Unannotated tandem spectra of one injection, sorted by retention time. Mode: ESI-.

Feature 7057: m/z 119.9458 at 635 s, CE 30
peak_mz = 76.959 79.029
Relative = 76 100

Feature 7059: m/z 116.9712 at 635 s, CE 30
peak_mz = 90.008 99.925 101.937
Relative = 9 100 3

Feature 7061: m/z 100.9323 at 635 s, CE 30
peak_mz = 99.925 100.932
Relative = 58 100

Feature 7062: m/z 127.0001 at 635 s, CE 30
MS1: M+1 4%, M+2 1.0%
peak_mz = 119.446
Relative = 100

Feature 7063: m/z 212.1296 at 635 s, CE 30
peak_mz = 92.049 136.043 141.000 146.096 148.112 156.011
Relative = 29 24 30 45 100 19

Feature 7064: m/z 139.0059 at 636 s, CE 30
peak_mz = 75.950 87.028 96.959 139.006
Relative = 3 3 100 34

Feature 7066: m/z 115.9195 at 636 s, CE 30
peak_mz = 89.013 99.924 115.920
Relative = 24 25 100

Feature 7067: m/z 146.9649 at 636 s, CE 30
peak_mz = 87.126 90.204 135.655 141.451
Relative = 82 82 100 88

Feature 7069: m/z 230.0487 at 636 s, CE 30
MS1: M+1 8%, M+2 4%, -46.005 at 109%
peak_mz = 136.035 184.043 185.185 193.243
Relative = 55 100 53 75

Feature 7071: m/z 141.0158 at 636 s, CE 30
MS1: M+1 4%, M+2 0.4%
peak_mz = 74.081 87.509 118.990 131.853
Relative = 90 93 100 81

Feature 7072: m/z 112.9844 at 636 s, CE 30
peak_mz = 84.468 87.564 108.714 109.575 111.071
Relative = 92 91 100 90 96

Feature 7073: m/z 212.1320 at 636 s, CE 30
peak_mz = 92.049 136.043 141.000 146.096 148.112 156.011 212.135
Relative = 29 23 31 47 100 21 6

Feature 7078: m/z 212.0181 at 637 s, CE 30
peak_mz = 92.049 134.027 136.043 141.000 146.096 148.112 156.011 212.015
Relative = 30 5 23 31 46 100 19 5

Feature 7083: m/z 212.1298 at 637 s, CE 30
peak_mz = 92.049 136.043 141.000 146.096 148.112 156.011
Relative = 29 22 30 44 100 20

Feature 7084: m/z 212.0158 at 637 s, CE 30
peak_mz = 92.049 136.043 141.000 146.096 148.112 156.012
Relative = 28 20 29 44 100 20

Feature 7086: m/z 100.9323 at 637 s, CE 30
peak_mz = 83.973 100.932
Relative = 1 100

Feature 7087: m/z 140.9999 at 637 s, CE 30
peak_mz = 98.900 120.239
Relative = 100 88

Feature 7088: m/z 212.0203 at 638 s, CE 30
peak_mz = 92.049 134.027 136.043 141.001 146.097 148.112 156.012
Relative = 31 6 23 32 48 100 20

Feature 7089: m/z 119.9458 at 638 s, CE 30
peak_mz = 115.246
Relative = 100

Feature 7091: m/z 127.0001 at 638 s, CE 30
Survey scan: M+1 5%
peak_mz = 103.417 105.722
Relative = 100 91

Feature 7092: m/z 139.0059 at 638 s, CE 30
peak_mz = 84.062 96.959 127.831 139.006
Relative = 4 100 3 35

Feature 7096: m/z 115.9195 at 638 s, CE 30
peak_mz = 89.013 99.925 115.920
Relative = 16 24 100

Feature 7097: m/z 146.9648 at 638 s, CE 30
peak_mz = 139.839
Relative = 100

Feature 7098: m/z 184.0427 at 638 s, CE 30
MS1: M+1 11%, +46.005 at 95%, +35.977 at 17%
peak_mz = 76.969 78.984 94.979 166.032 182.027 184.043
Relative = 6 1 3 13 2 100

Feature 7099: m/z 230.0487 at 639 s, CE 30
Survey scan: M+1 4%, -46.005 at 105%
peak_mz = 101.787 184.043 220.708
Relative = 45 100 98

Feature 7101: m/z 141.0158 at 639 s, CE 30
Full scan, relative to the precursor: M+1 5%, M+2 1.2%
peak_mz = 75.470 91.883 123.432 130.065
Relative = 79 84 84 100

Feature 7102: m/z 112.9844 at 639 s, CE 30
peak_mz = 75.071 85.191
Relative = 100 93

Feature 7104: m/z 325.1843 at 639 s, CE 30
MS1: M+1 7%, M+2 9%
peak_mz = 92.927 139.904 183.012 241.128 325.185
Relative = 1 1 2 1 100

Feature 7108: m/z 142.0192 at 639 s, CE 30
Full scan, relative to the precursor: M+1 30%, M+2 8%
peak_mz = 77.962 115.029 126.963
Relative = 70 100 66

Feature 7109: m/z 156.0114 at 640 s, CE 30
peak_mz = 78.972 79.980 88.003 92.049 129.044 156.011
Relative = 2 2 4 39 1 100

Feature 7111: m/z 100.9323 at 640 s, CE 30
peak_mz = 99.925 100.932 100.953
Relative = 65 100 1

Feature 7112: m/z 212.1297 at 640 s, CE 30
peak_mz = 92.049 136.043 141.000 146.097 148.112 156.012
Relative = 28 21 26 48 100 21

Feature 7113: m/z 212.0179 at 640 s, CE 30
peak_mz = 92.049 134.027 136.043 141.000 146.097 148.112 156.012
Relative = 32 6 24 31 46 100 18

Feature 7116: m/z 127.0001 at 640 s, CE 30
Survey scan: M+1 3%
peak_mz = 77.232 81.217 82.647 94.171
Relative = 100 81 82 92

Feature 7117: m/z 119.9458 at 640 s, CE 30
peak_mz = 79.369 119.946
Relative = 90 100

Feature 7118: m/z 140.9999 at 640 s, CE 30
peak_mz = 73.385 79.300
Relative = 100 75

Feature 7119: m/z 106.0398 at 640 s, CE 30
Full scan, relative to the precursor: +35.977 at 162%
peak_mz = 97.007 104.253 106.040
Relative = 4 4 100

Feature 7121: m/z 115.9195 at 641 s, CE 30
peak_mz = 89.013 99.925 115.919
Relative = 27 26 100

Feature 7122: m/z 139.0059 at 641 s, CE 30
peak_mz = 82.334 91.870 96.959 139.006
Relative = 4 3 100 40

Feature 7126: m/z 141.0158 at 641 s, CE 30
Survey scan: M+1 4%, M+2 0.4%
peak_mz = 75.407 101.391 119.698
Relative = 86 100 87

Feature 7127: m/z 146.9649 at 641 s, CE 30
peak_mz = 110.995 111.626 138.660
Relative = 98 100 89

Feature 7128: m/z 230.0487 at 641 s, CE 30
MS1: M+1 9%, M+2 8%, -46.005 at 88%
peak_mz = 71.701 72.807 77.844 83.504 109.434 142.419 163.053 171.347 184.042 218.757
Relative = 19 17 18 16 17 20 16 18 100 30

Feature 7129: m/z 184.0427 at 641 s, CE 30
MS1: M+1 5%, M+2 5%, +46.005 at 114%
peak_mz = 76.969 94.979 157.052 164.017 166.032 182.027 184.043
Relative = 6 3 1 1 13 3 100

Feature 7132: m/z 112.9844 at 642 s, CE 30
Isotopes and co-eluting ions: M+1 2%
peak_mz = 75.500 108.103
Relative = 100 95

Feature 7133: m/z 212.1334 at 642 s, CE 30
peak_mz = 92.049 134.027 136.043 141.001 146.096 148.112 156.011
Relative = 29 7 20 29 45 100 22

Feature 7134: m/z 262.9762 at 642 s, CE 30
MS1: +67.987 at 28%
peak_mz = 87.194 112.985 115.471 117.596 127.000 142.267 220.701
Relative = 2 100 2 2 39 2 3

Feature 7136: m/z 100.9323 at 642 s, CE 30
peak_mz = 99.925 100.932 100.966
Relative = 87 100 1

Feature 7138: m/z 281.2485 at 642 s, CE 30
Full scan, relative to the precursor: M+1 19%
peak_mz = 149.008 281.249
Relative = 1 100

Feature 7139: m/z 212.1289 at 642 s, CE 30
peak_mz = 92.049 134.027 136.043 141.000 146.096 148.112 156.011
Relative = 30 6 20 29 45 100 22

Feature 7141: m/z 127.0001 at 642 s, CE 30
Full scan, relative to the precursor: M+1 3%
peak_mz = 71.515 74.120 83.213 83.646 88.208 96.550
Relative = 93 99 91 97 87 100

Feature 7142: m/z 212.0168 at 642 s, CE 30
peak_mz = 92.049 136.042 141.000 146.096 148.112 156.011
Relative = 28 20 28 44 100 20

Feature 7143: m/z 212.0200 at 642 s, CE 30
peak_mz = 92.049 136.043 141.000 146.096 148.112 156.011
Relative = 32 20 31 44 100 20

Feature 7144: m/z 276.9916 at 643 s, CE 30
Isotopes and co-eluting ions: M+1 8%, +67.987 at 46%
peak_mz = 84.989 112.984 127.000 127.036 132.091 141.016 202.849 221.982
Relative = 3 58 100 4 2 11 2 2

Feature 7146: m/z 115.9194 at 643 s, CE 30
peak_mz = 79.977 89.013 99.924 115.920
Relative = 8 34 16 100

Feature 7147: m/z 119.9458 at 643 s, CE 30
peak_mz = 75.684 77.337 107.143 114.523
Relative = 100 79 83 82

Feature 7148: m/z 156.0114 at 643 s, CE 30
peak_mz = 78.972 79.980 88.003 92.049 94.017 120.002 129.045 156.011
Relative = 1 2 5 39 1 1 1 100

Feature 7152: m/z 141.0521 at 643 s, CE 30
peak_mz = 91.510 106.305
Relative = 92 100

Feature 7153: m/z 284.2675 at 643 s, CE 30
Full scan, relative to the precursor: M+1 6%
peak_mz = 71.065 71.069 218.061 229.871 284.268
Relative = 1 1 2 1 100

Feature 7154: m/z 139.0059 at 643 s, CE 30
peak_mz = 75.741 94.958 96.959 101.233 116.257 133.640 139.006
Relative = 4 3 100 4 4 4 42

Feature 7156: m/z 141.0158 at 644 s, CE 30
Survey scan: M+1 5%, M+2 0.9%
peak_mz = 98.955 118.987 141.019
Relative = 100 89 100

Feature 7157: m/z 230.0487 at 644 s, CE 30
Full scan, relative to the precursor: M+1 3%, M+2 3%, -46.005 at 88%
peak_mz = 70.944 184.043 197.197 203.971
Relative = 21 100 20 24

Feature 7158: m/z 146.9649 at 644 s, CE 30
peak_mz = 92.512 115.652 135.064
Relative = 94 100 88

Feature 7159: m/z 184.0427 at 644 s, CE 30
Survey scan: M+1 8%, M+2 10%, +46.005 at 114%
peak_mz = 76.969 78.984 94.979 116.034 164.016 166.032 182.027 184.043
Relative = 6 1 3 1 1 14 2 100

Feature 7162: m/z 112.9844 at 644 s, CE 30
peak_mz = 71.955 74.931 76.006 79.075 81.030 84.989 86.900 87.115 92.939 95.907 101.127
Relative = 84 85 84 78 93 80 84 83 100 89 84

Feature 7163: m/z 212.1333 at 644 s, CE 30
peak_mz = 92.049 136.042 141.000 146.096 148.112 156.012 212.137
Relative = 27 20 32 41 100 20 8

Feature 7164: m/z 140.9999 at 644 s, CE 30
peak_mz = 78.502 115.279
Relative = 100 95

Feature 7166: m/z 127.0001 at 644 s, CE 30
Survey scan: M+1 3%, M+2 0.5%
peak_mz = 71.909 78.918 83.032 84.989 85.052 86.061 90.930 93.896 96.929 108.083 123.024 123.122 124.932 125.066
Relative = 87 96 95 90 83 82 87 88 91 87 97 100 85 96

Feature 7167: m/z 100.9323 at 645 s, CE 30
peak_mz = 99.925 100.932
Relative = 62 100

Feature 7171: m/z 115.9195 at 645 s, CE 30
peak_mz = 89.013 99.925 106.913 115.920
Relative = 22 18 4 100

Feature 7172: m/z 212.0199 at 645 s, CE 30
peak_mz = 92.049 136.043 141.000 146.097 148.112 156.011
Relative = 31 24 33 45 100 20

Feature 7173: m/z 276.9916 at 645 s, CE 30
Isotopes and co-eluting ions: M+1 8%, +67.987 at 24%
peak_mz = 112.984 116.927 127.000 127.037 141.016 217.988
Relative = 56 4 100 5 7 6

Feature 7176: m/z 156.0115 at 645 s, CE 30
peak_mz = 78.972 79.980 88.003 92.049 156.012
Relative = 2 1 2 43 100

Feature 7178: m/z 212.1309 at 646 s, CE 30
peak_mz = 92.049 134.027 136.043 141.001 146.097 148.112 156.011
Relative = 26 6 20 30 43 100 20

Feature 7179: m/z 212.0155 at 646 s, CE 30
peak_mz = 92.049 134.027 136.043 141.000 146.097 148.112 156.011
Relative = 31 6 21 32 42 100 22

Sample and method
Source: Homo sapiens
Acquired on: Thermo Q Exactive HF hybrid Orbitrap
This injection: material: iPSC-derived cardiomyocytes; method: reversed phase C18, negative mode; time: 6 days; mass range: lowmz; genotype: HADHA mutant; treatment: fatty acid supplementation
Project: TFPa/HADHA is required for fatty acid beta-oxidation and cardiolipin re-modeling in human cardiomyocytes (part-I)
